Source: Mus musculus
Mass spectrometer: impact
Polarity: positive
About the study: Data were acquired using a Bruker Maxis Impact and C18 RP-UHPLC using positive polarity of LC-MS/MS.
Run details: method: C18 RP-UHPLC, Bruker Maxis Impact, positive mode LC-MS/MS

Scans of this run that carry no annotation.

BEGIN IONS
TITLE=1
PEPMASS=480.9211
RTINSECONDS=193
70.0667 22
84.0457 46
84.0824 15
86.0976 33
101.0725 17
102.0560 20
110.0732 68
120.0831 39
129.1045 77
130.0524 73
131.1199 13
136.0779 44
147.0787 28
154.0515 11
157.0635 11
172.0641 12
176.1219 12
181.0639 31
197.1335 15
199.0760 23
201.0922 11
215.1449 12
217.0870 100
217.1387 55
226.1236 14
226.1600 14
235.1227 21
244.0975 12
244.1342 18
245.0815 54
245.1342 34
251.1565 11
354.1877 14
364.1852 12
466.2901 10
467.2734 12
END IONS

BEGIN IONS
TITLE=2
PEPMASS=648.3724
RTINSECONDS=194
86.0979 18
105.0675 19
129.1041 12
140.0733 15
158.0858 11
173.1325 13
181.0645 13
185.0962 14
187.1481 15
188.1076 14
199.0764 10
201.1277 19
203.1066 19
213.0923 26
215.1442 16
216.1027 100
217.1041 11
231.1022 15
233.1553 30
268.0987 11
284.1672 10
285.1258 80
286.1265 14
302.1776 16
303.1364 71
304.1391 11
370.2189 11
388.2292 9
398.2137 25
415.2642 11
416.2263 10
431.2710 17
499.2622 10
517.2731 13
544.3596 11
648.3695 9
END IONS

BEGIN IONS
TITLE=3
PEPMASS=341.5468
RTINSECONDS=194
70.0657 9
72.0819 34
84.0823 33
86.0978 93
103.0559 7
110.0734 100
120.0836 25
129.1053 72
132.1038 6
136.0784 14
143.1195 16
166.0638 10
176.1229 13
178.1381 9
183.1168 9
183.1543 8
184.1134 8
185.1698 27
207.0937 12
209.0963 11
215.1415 13
223.1592 11
226.1250 14
227.1105 7
229.1230 6
233.1452 10
234.1284 9
243.1416 8
244.1354 13
251.1564 15
252.1146 15
252.1745 8
253.1034 10
253.1751 8
270.1881 7
339.2094 11
END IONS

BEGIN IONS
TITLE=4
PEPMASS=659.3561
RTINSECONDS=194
70.0669 4
129.1040 4
169.1012 3
171.1155 5
217.1385 21
218.1413 4
245.1195 100
246.1221 12
268.1719 9
387.2484 4
392.1914 7
415.2443 3
489.2465 18
490.2493 6
END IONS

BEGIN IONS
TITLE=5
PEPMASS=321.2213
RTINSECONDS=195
70.0665 6
72.0827 24
84.0826 48
86.0994 10
103.0560 8
112.0897 13
113.0733 5
115.0894 10
120.0833 68
121.0867 6
129.1050 64
130.1067 5
140.0857 5
157.1112 5
169.1375 6
171.1531 5
173.1335 13
185.1080 27
195.1285 5
197.1078 6
197.1342 8
213.1398 24
214.1405 6
230.1682 5
239.1569 100
240.1591 13
241.1360 6
256.1834 29
257.1810 5
258.1635 7
285.2108 7
286.1583 12
294.2008 5
296.1827 5
312.2147 9
313.2079 7
END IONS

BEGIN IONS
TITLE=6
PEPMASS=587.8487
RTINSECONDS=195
70.0668 15
84.0465 13
86.0983 26
102.0573 18
110.0733 18
115.0885 9
129.1055 20
166.0901 42
169.1382 69
181.1025 17
187.1115 10
197.1342 68
198.1351 12
209.0964 20
226.1241 31
228.1418 10
229.1263 15
231.1311 17
244.1005 12
251.1613 10
263.1467 100
264.1486 14
326.1813 70
327.1788 10
355.1706 28
374.1830 13
392.1924 12
431.9439 15
488.8152 12
491.3352 12
506.9862 12
519.3315 25
549.6631 26
549.9966 26
550.3304 13
582.6833 12
END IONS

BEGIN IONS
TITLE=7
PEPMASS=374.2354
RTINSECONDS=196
72.0820 12
84.0465 11
86.0988 44
98.0266 5
102.0572 26
110.0733 6
112.0895 13
115.0898 11
120.0841 44
121.0844 6
129.1044 28
136.0793 25
138.0951 12
139.0945 5
141.0693 8
146.1215 40
155.0833 6
156.1060 23
157.1119 11
159.0961 7
166.0901 11
183.1177 78
184.1244 10
197.1329 9
199.1132 6
201.1290 100
214.1386 5
223.1232 7
229.1235 7
241.1374 28
253.1761 7
256.1699 6
258.1605 15
292.1725 7
329.2404 8
340.2054 6
END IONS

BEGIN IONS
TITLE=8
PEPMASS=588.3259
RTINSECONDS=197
70.0674 10
120.0848 8
166.0920 29
167.0952 3
169.1394 94
170.1424 10
181.1035 19
197.1354 73
198.1388 9
199.1150 4
209.0994 22
229.1268 4
263.1485 100
264.1517 17
298.1871 5
308.1721 3
326.1834 55
327.1864 10
374.1848 10
392.1972 9
423.2406 4
588.3253 20
END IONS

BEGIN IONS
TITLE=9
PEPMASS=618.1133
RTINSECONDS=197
70.0672 13
84.0475 8
84.0833 12
86.0994 22
110.0759 10
115.0904 11
129.1064 47
136.0793 10
169.1394 17
173.1346 100
174.1368 10
183.1577 9
185.1711 7
197.1352 14
198.1299 23
201.1312 25
215.1456 11
216.1062 23
216.1427 16
226.1270 42
233.1371 10
239.1580 10
240.1435 8
243.1532 11
323.6647 12
337.2002 8
354.2277 23
356.2048 11
425.2668 28
476.0097 8
478.0067 14
496.3429 7
524.3380 13
540.0242 37
549.2672 12
558.0383 12
END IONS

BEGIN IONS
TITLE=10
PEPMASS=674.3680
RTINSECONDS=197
84.0466 49
86.0990 47
102.0577 22
110.0750 62
129.1062 69
132.0813 33
132.1057 65
153.1066 27
157.1031 24
197.1363 53
201.1119 50
209.1047 31
226.0902 23
229.1079 78
240.1430 21
241.0913 22
243.1432 100
258.1190 22
342.1942 23
371.2071 22
372.1637 21
399.2192 31
409.2337 21
437.2298 51
438.2336 24
480.2718 20
502.2687 25
502.7682 23
508.2693 45
511.2775 34
559.8054 29
587.3297 29
625.3251 31
625.8271 24
636.3325 29
667.8676 26
END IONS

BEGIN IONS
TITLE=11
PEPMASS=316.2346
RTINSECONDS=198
70.0677 7
72.0836 16
86.0997 25
110.0749 4
115.0583 4
120.0842 7
129.1096 9
130.0673 6
132.0850 7
142.0720 4
143.1222 27
144.0842 5
146.1223 100
147.1254 12
157.1386 10
158.0145 4
159.0971 28
170.0654 8
171.1188 5
217.1633 8
253.1748 7
END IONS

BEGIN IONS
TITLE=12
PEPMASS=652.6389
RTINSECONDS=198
70.0679 20
84.0478 14
105.0698 18
115.0907 12
129.1071 54
130.0550 100
147.0825 98
169.1409 18
183.1567 19
197.1371 14
198.1322 23
211.1535 11
216.1071 46
216.1433 41
226.1283 52
233.1376 14
243.1551 11
303.1434 16
337.2033 14
354.2299 37
357.2307 11
370.7356 20
425.2717 31
431.2444 14
480.2422 15
497.2681 16
512.3049 14
524.3420 18
530.3160 40
531.3188 12
621.3983 10
627.3740 15
632.4035 20
632.9036 17
643.4066 41
644.4088 16
END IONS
